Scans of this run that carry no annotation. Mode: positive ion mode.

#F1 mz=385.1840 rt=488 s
- 119.0869=23
- 121.0636=17
- 123.0427=39
- 125.0212=17
- 133.0137=16
- 137.0578=48
- 179.1043=21
- 181.0904=17
- 190.9978=18
- 197.0780=17
- 207.0346=66
- 223.0684=31
- 225.0417=36
- 237.1158=26
- 255.1219=42
- 299.0641=59
- 383.1958=59
- 385.1834=100

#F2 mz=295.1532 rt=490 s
- 123.0411=43
- 180.0764=28
- 181.0842=36
- 195.1014=34
- 205.1582=26
- 206.1183=23
- 207.0354=23
- 221.1149=35
- 225.0418=22
- 235.1353=25
- 237.1099=39
- 248.9927=33
- 261.1491=25
- 281.0559=46
- 293.1058=27
- 293.1377=48
- 293.1711=49
- 295.1529=100

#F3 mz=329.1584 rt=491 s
- 80.0227=13
- 95.0468=9
- 97.0643=17
- 123.0421=23
- 136.0515=15
- 137.0592=57
- 143.1093=7
- 149.0992=9
- 181.0855=13
- 183.0618=13
- 191.1080=8
- 197.0761=7
- 205.0847=8
- 237.1075=8
- 253.1080=9
- 255.1260=17
- 327.1434=19
- 329.1548=100

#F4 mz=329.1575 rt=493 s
- 95.0455=17
- 95.0874=28
- 97.1042=16
- 101.0577=13
- 113.0611=19
- 123.0409=26
- 125.0165=13
- 137.0555=17
- 138.0650=13
- 139.0750=15
- 181.0878=21
- 183.0637=20
- 197.0764=38
- 255.1220=25
- 267.1198=15
- 327.1399=24
- 327.1741=20
- 329.1574=100

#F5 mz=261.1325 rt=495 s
- 115.0865=10
- 125.0599=8
- 137.0731=7
- 153.9786=9
- 161.0946=7
- 165.9804=10
- 173.0686=3
- 186.9781=6
- 189.0640=5
- 189.1252=9
- 202.9807=7
- 223.0672=4
- 225.0598=11
- 227.1874=4
- 241.1266=5
- 259.1328=5
- 259.2991=4
- 261.1333=100

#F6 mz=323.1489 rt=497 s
- 101.9919=21
- 111.0805=16
- 116.9708=17
- 121.0622=18
- 123.0468=33
- 137.0602=34
- 151.1492=23
- 162.1063=17
- 170.1205=16
- 202.8771=24
- 234.1563=18
- 247.2585=21
- 249.1099=17
- 265.1934=20
- 279.1177=16
- 281.0968=19
- 321.1924=32
- 323.1489=100

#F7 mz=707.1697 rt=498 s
- 81.0702=7
- 123.0417=10
- 197.0753=5
- 207.1050=5
- 208.0377=6
- 225.0441=11
- 248.9919=6
- 267.0016=8
- 268.9963=5
- 281.0481=6
- 300.0676=5
- 315.9558=5
- 335.1787=9
- 353.1703=5
- 371.1055=8
- 373.1013=7
- 705.3738=9
- 707.1684=100

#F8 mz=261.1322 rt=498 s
- 111.0801=12
- 122.9752=12
- 125.0584=7
- 138.1066=9
- 160.0795=8
- 161.9230=8
- 172.1061=10
- 203.0825=11
- 206.0233=4
- 219.0661=6
- 225.1548=13
- 243.1325=4
- 261.1355=100

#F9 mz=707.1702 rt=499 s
- 123.0430=21
- 181.0805=6
- 195.0620=6
- 195.0990=14
- 197.0808=9
- 255.1244=11
- 271.1096=7
- 277.1344=15
- 297.0846=7
- 329.1599=13
- 373.0911=7
- 385.1783=10
- 395.1967=6
- 403.1909=7
- 703.4131=7
- 705.3769=20
- 705.4756=8
- 707.1661=100

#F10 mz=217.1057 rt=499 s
- 123.0867=5
- 130.0630=5
- 133.9250=5
- 135.9288=9
- 144.0796=6
- 146.1067=10
- 160.9848=9
- 172.0197=7
- 198.1912=8
- 199.1492=10
- 202.8765=10
- 217.1073=100

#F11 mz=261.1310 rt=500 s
- 119.0867=5
- 124.0821=8
- 129.0930=9
- 132.9825=10
- 134.0935=9
- 137.1342=6
- 141.0574=11
- 159.1198=9
- 179.1071=6
- 204.1145=8
- 243.0332=6
- 245.1454=8
- 261.1323=100

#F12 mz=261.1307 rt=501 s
- 101.0590=4
- 108.0431=6
- 119.0736=6
- 121.0627=12
- 121.1036=12
- 123.0815=24
- 179.9926=9
- 191.0064=8
- 203.1730=9
- 216.1028=9
- 226.0492=9
- 237.8958=8
- 244.1228=7
- 245.0110=6
- 259.1520=9
- 261.1296=100

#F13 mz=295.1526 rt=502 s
- 79.0514=14
- 119.9735=11
- 123.0400=19
- 134.0977=11
- 137.1013=10
- 166.0974=12
- 169.0481=10
- 173.1006=11
- 183.0598=10
- 197.1965=11
- 235.1288=21
- 236.1379=15
- 268.0021=17
- 281.0498=20
- 283.0327=15
- 293.1780=25
- 293.2018=21
- 295.1564=100

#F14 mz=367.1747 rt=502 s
- 121.1053=25
- 123.0390=27
- 123.0787=21
- 137.0608=49
- 161.1051=24
- 165.0613=32
- 193.0811=26
- 209.0729=43
- 223.0936=24
- 237.0791=24
- 253.1053=36
- 307.1888=24
- 328.2457=23
- 347.1454=27
- 365.1581=91
- 365.1948=100
- 365.2715=23
- 367.1710=73

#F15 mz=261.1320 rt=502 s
- 93.0689=7
- 97.0617=8
- 99.0425=7
- 101.0622=7
- 109.0927=7
- 116.9726=8
- 145.9717=7
- 151.1171=8
- 161.0972=7
- 163.0707=7
- 175.0768=5
- 189.9773=8
- 192.9437=7
- 201.0579=6
- 202.8522=10
- 224.1761=6
- 237.9025=9
- 261.1336=100

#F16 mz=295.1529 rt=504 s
- 109.1011=21
- 113.0594=14
- 123.0462=20
- 123.0807=14
- 137.0983=15
- 155.1098=19
- 159.1214=14
- 175.9816=12
- 179.1041=19
- 237.1106=17
- 248.9973=24
- 265.0227=18
- 267.0078=17
- 281.0554=17
- 293.1268=14
- 293.1770=27
- 293.2226=13
- 295.1546=100

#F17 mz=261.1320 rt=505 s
- 109.0969=9
- 113.0620=9
- 115.0771=8
- 115.9633=5
- 147.0111=8
- 155.1183=4
- 161.0726=8
- 163.9834=12
- 175.1156=9
- 203.1432=9
- 255.0529=6
- 261.1311=100

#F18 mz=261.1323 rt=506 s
- 109.0633=16
- 109.0989=9
- 110.0681=9
- 121.0995=10
- 124.0839=10
- 137.0988=9
- 141.1278=9
- 149.0597=9
- 155.1047=8
- 183.1019=13
- 203.0659=8
- 223.0479=9
- 225.1174=10
- 231.8744=9
- 243.2300=8
- 248.0923=11
- 252.9008=7
- 261.1306=100

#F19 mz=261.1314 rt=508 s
- 95.0879=8
- 111.0456=9
- 115.9640=5
- 119.1361=6
- 123.0795=9
- 134.0945=13
- 161.0783=10
- 161.9953=8
- 165.9758=7
- 177.0829=11
- 179.0706=9
- 195.1731=8
- 205.0816=13
- 225.0488=8
- 239.1134=6
- 261.1341=100

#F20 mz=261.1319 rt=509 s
- 108.0879=7
- 117.0744=5
- 129.0695=8
- 145.0500=9
- 151.1175=7
- 180.0529=6
- 184.1085=7
- 184.9766=6
- 240.8708=4
- 243.8846=4
- 261.1303=100

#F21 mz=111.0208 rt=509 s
- 78.9997=32
- 79.9963=20
- 81.0598=8
- 83.0856=10
- 83.9995=9
- 84.9961=32
- 85.8882=14
- 88.0047=100
- 89.0020=15
- 93.0040=13
- 97.0095=92
- 98.0075=42
- 99.0056=8
- 100.0149=10
- 101.0125=9
- 106.0148=22
- 107.0122=10

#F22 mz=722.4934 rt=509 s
- 123.0422=11
- 209.0775=11
- 251.0479=16
- 255.1216=16
- 327.0781=64
- 328.0833=11
- 383.1428=30
- 403.1902=13
- 439.2071=52
- 495.2693=100
- 496.2671=18
- 551.3238=33
- 552.3369=11
- 607.3899=19
- 663.4501=57
- 664.4637=29
- 685.4348=85
- 686.4334=31

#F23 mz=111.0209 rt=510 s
- 78.9986=31
- 79.9963=13
- 83.9983=10
- 84.9462=5
- 84.9961=4
- 87.0122=5
- 88.0048=100
- 88.0249=3
- 89.0025=33
- 96.0592=4
- 97.0101=69
- 98.0061=21
- 100.0121=14
- 106.0169=11
- 107.0175=4
- 109.0161=9

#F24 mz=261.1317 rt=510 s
- 77.0174=9
- 83.0523=9
- 99.0261=7
- 117.0689=6
- 126.0535=5
- 147.0808=5
- 156.0648=5
- 184.1100=7
- 189.0717=8
- 191.0283=9
- 191.1062=7
- 192.0376=5
- 198.9549=6
- 259.1202=8
- 261.1342=100

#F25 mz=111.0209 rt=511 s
- 78.9994=38
- 79.9972=15
- 83.9998=7
- 88.0047=100
- 89.0032=12
- 90.9972=5
- 93.0038=8
- 93.1025=4
- 97.0096=88
- 98.0085=18
- 98.9976=3
- 100.0134=26
- 101.0100=9
- 105.9907=3
- 106.0143=46
- 107.0128=3
- 109.0206=11

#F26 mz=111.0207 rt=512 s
- 78.9990=26
- 79.9948=7
- 80.9951=4
- 83.9973=10
- 84.9432=3
- 87.9735=4
- 88.0041=100
- 89.0010=26
- 91.0079=5
- 92.0057=9
- 93.0006=9
- 96.1326=3
- 97.0100=65
- 98.0061=28
- 100.0144=13
- 106.0147=27
- 109.0188=3
- 111.0216=4

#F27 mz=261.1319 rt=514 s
- 95.0837=10
- 99.0812=10
- 111.0804=9
- 115.0744=11
- 156.0491=10
- 221.0772=9
- 227.0315=6
- 232.1442=6
- 234.0411=7
- 261.1301=100

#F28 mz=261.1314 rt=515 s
- 89.9238=7
- 97.0678=7
- 120.0912=7
- 133.9713=6
- 138.0999=8
- 141.1083=8
- 154.0540=11
- 160.9554=8
- 167.0146=4
- 172.1216=4
- 185.0192=5
- 191.9945=6
- 192.9838=4
- 211.0409=9
- 242.2763=6
- 245.8529=5
- 261.1295=100

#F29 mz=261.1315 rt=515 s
- 97.0661=2
- 98.0716=6
- 131.0744=5
- 141.0871=6
- 147.1195=4
- 165.9716=4
- 173.0538=4
- 200.1289=4
- 210.8883=5
- 245.1461=5
- 261.1307=100

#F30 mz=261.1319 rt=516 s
- 80.0581=81
- 101.0569=45
- 140.9993=74
- 165.1670=51
- 183.0974=98
- 187.0968=100
- 205.0847=85
- 205.1200=36
- 213.1145=91
- 215.0464=77
- 226.1170=47
- 233.0365=34
- 244.7726=49
- 252.9128=68
- 259.0116=94
- 259.1129=38
- 259.1444=74

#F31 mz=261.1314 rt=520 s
- 123.0834=9
- 135.0408=6
- 138.1011=8
- 177.1277=8
- 183.1016=15
- 184.9860=5
- 190.0722=8
- 192.0553=6
- 236.9941=6
- 245.1641=11
- 261.1327=100

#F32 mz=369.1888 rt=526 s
- 85.0650=24
- 123.0413=100
- 125.1299=20
- 137.0582=48
- 137.0956=25
- 137.1339=22
- 153.0530=26
- 177.0921=26
- 181.0831=45
- 223.0984=26
- 237.1114=72
- 281.0653=20
- 285.0115=39
- 355.0701=26
- 367.1393=25
- 367.1761=56
- 367.2080=42
- 369.1923=92

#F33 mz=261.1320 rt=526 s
- 80.9470=4
- 97.0646=5
- 108.0567=6
- 109.0636=4
- 115.0790=7
- 119.0883=7
- 120.9781=7
- 161.0724=9
- 170.9942=4
- 174.1381=3
- 180.8471=4
- 181.1321=6
- 183.1058=5
- 203.1967=8
- 223.0587=6
- 224.0955=3
- 242.0798=4
- 261.1306=100

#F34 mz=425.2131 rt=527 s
- 80.0218=29
- 101.0623=22
- 123.0423=49
- 137.0568=45
- 179.0724=29
- 181.0822=22
- 193.0881=35
- 197.0780=32
- 237.1129=27
- 249.1061=19
- 280.1158=22
- 295.1193=24
- 349.1907=21
- 351.1657=22
- 405.3751=23
- 423.2048=29
- 423.2336=23
- 425.2115=100

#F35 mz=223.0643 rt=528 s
- 128.0639=18
- 129.9493=15
- 131.0332=13
- 135.0841=14
- 137.9620=11
- 151.0232=13
- 155.9740=10
- 156.1382=11
- 167.1484=10
- 176.9899=9
- 180.9767=11
- 191.0011=29
- 200.9901=14
- 207.0321=100
- 207.1051=11
- 208.0502=11
- 209.0163=45
- 210.0151=30

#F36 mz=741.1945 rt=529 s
- 123.0419=16
- 147.0635=17
- 149.0476=25
- 207.0331=14
- 221.0880=12
- 239.0974=27
- 265.0225=14
- 281.0543=47
- 299.0652=100
- 300.0651=31
- 341.0217=23
- 355.0701=33
- 359.0318=43
- 415.0366=33
- 416.0417=18
- 429.0887=46
- 503.1115=33
- 504.1150=24

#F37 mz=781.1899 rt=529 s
- 123.0415=22
- 193.0870=13
- 195.1042=9
- 207.0335=18
- 299.0688=11
- 323.1526=10
- 337.1915=8
- 357.0671=9
- 371.1018=12
- 372.1035=11
- 373.1048=10
- 447.1146=14
- 499.2463=9
- 693.9911=27
- 736.0335=12
- 778.3594=9
- 779.3897=13
- 781.1866=100

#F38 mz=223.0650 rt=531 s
- 94.9431=28
- 123.0815=57
- 133.0095=22
- 163.0906=33
- 165.0893=65
- 166.1344=32
- 166.9790=22
- 181.9432=46
- 182.9642=53
- 187.0084=35
- 190.9654=21
- 190.9988=91
- 197.9793=32
- 207.0336=100
- 208.9873=24
- 209.0090=43
- 209.9459=31
- 223.0611=81

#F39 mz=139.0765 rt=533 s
- 81.0723=8
- 83.0483=9
- 95.0854=10
- 98.0584=5
- 98.0748=7
- 116.9741=9
- 120.0654=6
- 121.0878=10
- 125.9596=5
- 126.9678=5
- 139.0781=100

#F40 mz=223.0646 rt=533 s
- 83.0451=20
- 111.0486=20
- 112.0382=17
- 114.9471=18
- 123.0821=43
- 127.1140=18
- 133.0132=17
- 137.0706=17
- 139.9890=17
- 147.1214=21
- 163.1155=25
- 170.9518=17
- 177.9555=17
- 190.9998=75
- 196.9699=23
- 200.9723=19
- 207.0383=100
- 209.0113=50

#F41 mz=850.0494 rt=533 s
- 97.0668=6
- 109.1018=6
- 123.0428=25
- 125.0960=8
- 137.0562=6
- 195.1008=10
- 197.0788=15
- 209.0804=6
- 226.9178=6
- 227.9263=10
- 228.9112=7
- 248.9189=7
- 320.9226=6
- 543.9634=7
- 563.9673=6
- 675.9821=8
- 807.9965=100
- 809.0099=11

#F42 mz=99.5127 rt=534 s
- 84.9959=46
- 88.0041=88
- 89.0054=39
- 97.0098=100

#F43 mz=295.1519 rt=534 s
- 97.1065=16
- 109.1004=16
- 123.0782=22
- 123.1184=33
- 128.0589=17
- 134.0337=18
- 171.0775=24
- 224.1812=20
- 235.1342=20
- 237.0939=18
- 237.1078=17
- 267.0002=42
- 277.2106=19
- 281.0509=23
- 283.0360=34
- 293.1425=17
- 293.1735=31
- 295.1542=100

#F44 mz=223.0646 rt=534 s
- 116.9282=31
- 135.0881=27
- 137.9673=22
- 139.9402=20
- 140.9510=20
- 151.0766=44
- 155.9707=34
- 166.0476=19
- 170.9706=20
- 180.9677=21
- 190.9999=64
- 193.0035=21
- 200.9742=40
- 201.9773=20
- 207.0324=100
- 209.0127=43
- 213.0229=20
- 223.0636=40

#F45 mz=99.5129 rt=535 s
- 79.0014=68
- 83.0839=100
- 84.0861=15
- 84.9468=19
- 97.0099=53

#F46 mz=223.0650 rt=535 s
- 107.0874=22
- 111.0478=19
- 111.0815=21
- 133.0149=19
- 143.9619=27
- 149.0940=40
- 155.9757=28
- 164.9874=31
- 169.9566=20
- 179.1045=28
- 190.9990=23
- 192.0028=31
- 205.1665=29
- 207.0360=51
- 209.0181=20
- 209.0314=19
- 210.0192=19
- 223.0655=100

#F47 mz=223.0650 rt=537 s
- 113.0619=20
- 157.0726=11
- 157.9601=11
- 165.0842=11
- 171.9656=9
- 182.9594=14
- 189.0230=10
- 191.0040=17
- 191.0270=13
- 197.1573=11
- 200.9745=17
- 205.1196=16
- 207.0319=100
- 209.0090=22
- 209.0453=13
- 210.0155=21
- 213.9605=12
- 223.0629=57

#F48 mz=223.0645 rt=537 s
- 114.9436=11
- 123.0829=16
- 123.1159=19
- 125.0259=13
- 153.9579=16
- 155.9754=14
- 156.9897=15
- 160.9654=12
- 163.1140=11
- 164.1196=13
- 180.9675=15
- 191.0010=54
- 192.0018=19
- 205.0844=11
- 207.0357=100
- 208.0356=32
- 209.0157=14
- 223.0673=50

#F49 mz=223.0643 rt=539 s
- 83.9307=22
- 96.9397=27
- 127.0738=16
- 133.0170=17
- 137.9636=16
- 141.9350=36
- 164.9638=19
- 181.0763=19
- 182.9622=29
- 183.9603=19
- 189.0214=19
- 191.0010=94
- 192.0011=16
- 192.9813=24
- 196.9772=17
- 207.0346=100
- 207.1786=19
- 209.0098=36

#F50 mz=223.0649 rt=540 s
- 97.0274=13
- 125.0270=17
- 129.9370=12
- 137.9660=14
- 145.1042=14
- 153.0612=13
- 155.9789=14
- 160.9536=14
- 165.0925=13
- 166.0498=12
- 169.0360=11
- 175.9789=14
- 178.0925=16
- 178.9615=11
- 191.0038=18
- 207.0336=100
- 208.0296=19
- 209.0123=40

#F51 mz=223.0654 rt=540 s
- 85.9456=21
- 123.0814=25
- 125.0983=23
- 133.0158=19
- 133.0769=22
- 138.0513=19
- 140.9512=20
- 143.1314=18
- 159.9536=26
- 165.0816=32
- 165.1178=38
- 189.0215=20
- 191.0066=100
- 192.0047=35
- 200.9730=28
- 207.0330=69
- 207.1843=21
- 209.0252=31

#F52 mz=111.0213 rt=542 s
- 78.9991=35
- 79.9977=7
- 83.9985=27
- 84.9480=4
- 88.0047=69
- 89.0025=23
- 93.0017=14
- 93.0695=5
- 97.0096=100
- 97.1004=4
- 98.0021=29
- 98.9604=6
- 98.9996=7
- 100.0108=16
- 101.0101=4
- 106.0163=33
- 109.0152=4
- 111.0225=13

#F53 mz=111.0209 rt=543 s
- 79.0002=31
- 83.9958=8
- 88.0046=100
- 88.9990=4
- 91.0096=4
- 93.0034=3
- 93.9981=3
- 97.0097=52
- 98.0046=17
- 98.9980=4
- 100.0130=4
- 101.0102=6
- 106.0161=14
- 107.0194=4
- 109.0207=7

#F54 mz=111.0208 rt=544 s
- 78.9985=41
- 79.9946=3
- 83.9975=16
- 88.0041=100
- 89.0028=23
- 91.0032=4
- 92.9792=5
- 92.9972=4
- 97.0098=97
- 98.0033=20
- 100.0144=21
- 106.0168=19
- 107.0133=3
- 109.0235=4

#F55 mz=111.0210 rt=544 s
- 75.9354=4
- 79.0001=31
- 79.9976=14
- 84.0438=5
- 84.9937=6
- 88.0051=100
- 89.0033=13
- 91.0079=15
- 93.0741=6
- 97.0096=70
- 98.0041=25
- 98.9613=4
- 100.0223=7
- 101.0141=11
- 102.9576=6
- 106.0160=26
- 107.0119=7
- 109.0192=5

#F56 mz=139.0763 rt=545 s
- 91.0550=11
- 99.0415=18
- 110.0597=14
- 116.9699=5
- 120.0585=14
- 121.0912=12
- 126.9644=4
- 139.0781=100

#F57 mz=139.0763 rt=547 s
- 95.0861=11
- 98.0719=8
- 110.0823=10
- 110.1053=12
- 120.9050=5
- 121.0873=9
- 123.0341=14
- 123.0862=11
- 126.9651=5
- 139.0772=100

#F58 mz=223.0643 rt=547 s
- 97.0637=17
- 123.0835=14
- 147.1173=21
- 151.0459=18
- 162.9342=13
- 169.0881=14
- 178.9636=26
- 179.1044=20
- 180.1049=16
- 182.9628=12
- 184.2088=14
- 191.0016=23
- 195.1063=18
- 205.1650=16
- 207.0337=100
- 209.0098=56
- 210.0091=37
- 223.0671=60

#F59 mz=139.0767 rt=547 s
- 83.0859=5
- 95.0858=12
- 111.0831=9
- 121.0893=6
- 121.1061=13
- 125.0551=8
- 126.9696=5
- 139.0764=100

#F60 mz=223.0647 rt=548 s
- 95.0857=17
- 112.0801=18
- 113.0629=19
- 123.0889=15
- 149.1303=17
- 161.0442=20
- 165.0532=16
- 165.0793=21
- 176.9854=11
- 177.9647=25
- 179.0685=16
- 181.0769=14
- 191.0031=100
- 192.9933=20
- 198.9816=10
- 205.1180=15
- 207.0317=84
- 209.0212=30

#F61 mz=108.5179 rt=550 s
- 79.0559=100
- 81.0679=44
- 100.5091=60
- 100.5543=15

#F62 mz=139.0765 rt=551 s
- 79.0549=16
- 85.0280=8
- 85.0647=6
- 96.0450=5
- 97.0581=10
- 98.0742=6
- 99.0582=7
- 111.0406=4
- 120.0918=9
- 121.0765=7
- 121.0904=7
- 122.0965=9
- 128.9638=10
- 139.0738=100

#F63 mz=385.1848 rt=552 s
- 99.0434=36
- 113.0577=22
- 123.0416=100
- 123.0834=20
- 137.0568=22
- 138.0635=19
- 169.0848=19
- 179.1012=21
- 181.0838=33
- 197.0779=25
- 207.0340=39
- 223.0656=21
- 237.1118=31
- 255.1194=52
- 299.0635=18
- 338.3403=27
- 383.2037=45
- 385.1843=82

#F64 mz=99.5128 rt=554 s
- 79.0007=72
- 83.0861=100
- 88.0055=65
- 89.0046=76
- 97.0095=100
- 98.0008=44

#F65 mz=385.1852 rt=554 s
- 80.0218=22
- 99.0425=29
- 113.0582=28
- 123.0426=45
- 123.0821=27
- 123.1152=22
- 137.0570=40
- 138.0643=24
- 151.0748=27
- 181.0859=28
- 195.1026=29
- 198.0876=23
- 225.0449=44
- 255.1214=58
- 295.1579=22
- 338.3476=24
- 383.1674=29
- 385.1898=100

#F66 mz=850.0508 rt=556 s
- 123.0438=8
- 124.0480=6
- 137.0578=6
- 153.0565=6
- 155.9820=5
- 163.0738=5
- 195.0993=5
- 223.1028=7
- 225.9308=6
- 228.9150=8
- 245.9377=7
- 325.1637=5
- 367.1618=7
- 543.9661=7
- 675.9833=11
- 808.0031=100
- 809.0090=12
- 810.0172=6

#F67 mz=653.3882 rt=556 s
- 83.0859=4
- 95.0854=4
- 117.0678=5
- 121.1017=8
- 123.0413=6
- 125.0622=4
- 133.1046=5
- 137.0560=5
- 152.0775=4
- 181.1242=4
- 191.1791=4
- 311.1534=5
- 311.3015=7
- 353.1975=4
- 377.2304=4
- 393.2285=4
- 651.3353=4
- 653.3851=100

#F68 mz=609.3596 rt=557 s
- 97.0647=12
- 97.1032=10
- 99.0438=8
- 116.0722=6
- 123.0410=6
- 123.1163=9
- 139.0744=6
- 140.0461=6
- 163.0743=6
- 183.0612=6
- 197.0722=6
- 207.0963=6
- 209.1178=5
- 211.0981=6
- 271.1241=8
- 295.1499=6
- 607.3118=8
- 609.3654=100

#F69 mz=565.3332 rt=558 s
- 83.0873=7
- 101.0595=5
- 113.0602=6
- 123.0396=10
- 123.0821=11
- 137.0591=5
- 161.0895=5
- 203.0690=4
- 253.1434=6
- 267.1287=4
- 281.1369=5
- 321.1764=6
- 505.2379=4
- 562.3691=5
- 563.2717=6
- 563.3343=7
- 563.3961=5
- 565.3338=100

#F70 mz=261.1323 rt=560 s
- 101.0627=2
- 109.0997=2
- 113.0571=4
- 121.1012=2
- 123.0786=3
- 124.0875=3
- 125.0630=2
- 129.0673=2
- 137.0956=2
- 139.0094=3
- 139.1138=2
- 155.0992=2
- 156.0951=3
- 162.1089=3
- 183.0942=2
- 192.8666=2
- 199.1336=3
- 261.1307=100

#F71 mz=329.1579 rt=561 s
- 81.0312=8
- 81.0707=14
- 113.0624=18
- 123.0444=15
- 123.0787=24
- 137.0553=12
- 137.0954=13
- 141.9920=8
- 147.1169=10
- 169.0873=11
- 179.1077=21
- 183.0626=17
- 195.0980=10
- 197.0808=20
- 234.8632=10
- 255.1228=13
- 268.0985=9
- 329.1613=100

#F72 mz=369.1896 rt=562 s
- 91.0587=14
- 111.0818=14
- 117.0605=13
- 123.0410=34
- 123.0829=64
- 127.1114=14
- 137.0984=12
- 167.0674=12
- 181.1225=15
- 195.0981=12
- 209.0805=23
- 243.0359=13
- 251.1266=14
- 255.1218=12
- 293.1393=22
- 331.2570=16
- 367.1712=45
- 369.1880=100

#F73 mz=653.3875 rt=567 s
- 95.0860=4
- 97.0656=6
- 99.0823=5
- 109.1005=7
- 123.0401=7
- 123.0794=5
- 131.0764=4
- 181.0805=5
- 195.1014=5
- 209.0845=10
- 239.1062=6
- 311.2947=6
- 322.2905=4
- 383.2045=4
- 570.5697=4
- 651.3148=7
- 651.3848=5
- 653.3861=100

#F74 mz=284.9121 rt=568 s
- 93.0736=69
- 97.0673=49
- 119.0893=67
- 143.0888=46
- 157.0891=61
- 175.1462=46
- 177.1259=42
- 187.1068=46
- 209.0852=65
- 215.8882=100
- 221.1190=43
- 227.0337=46
- 243.8833=76
- 261.8980=67
- 263.9024=53
- 265.1816=56
- 279.9059=90
- 283.1180=64

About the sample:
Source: Eggerthella lenta
MS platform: maXis
Preparation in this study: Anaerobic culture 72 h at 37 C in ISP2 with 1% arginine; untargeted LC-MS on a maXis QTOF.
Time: 72 h
Strain: 326I6NA
Method: maXis
Setting: anaerobic, 37 C
Medium: ISP2 with 1% arginine
Dataset: UCSF E lenta cultures of 30 isolates
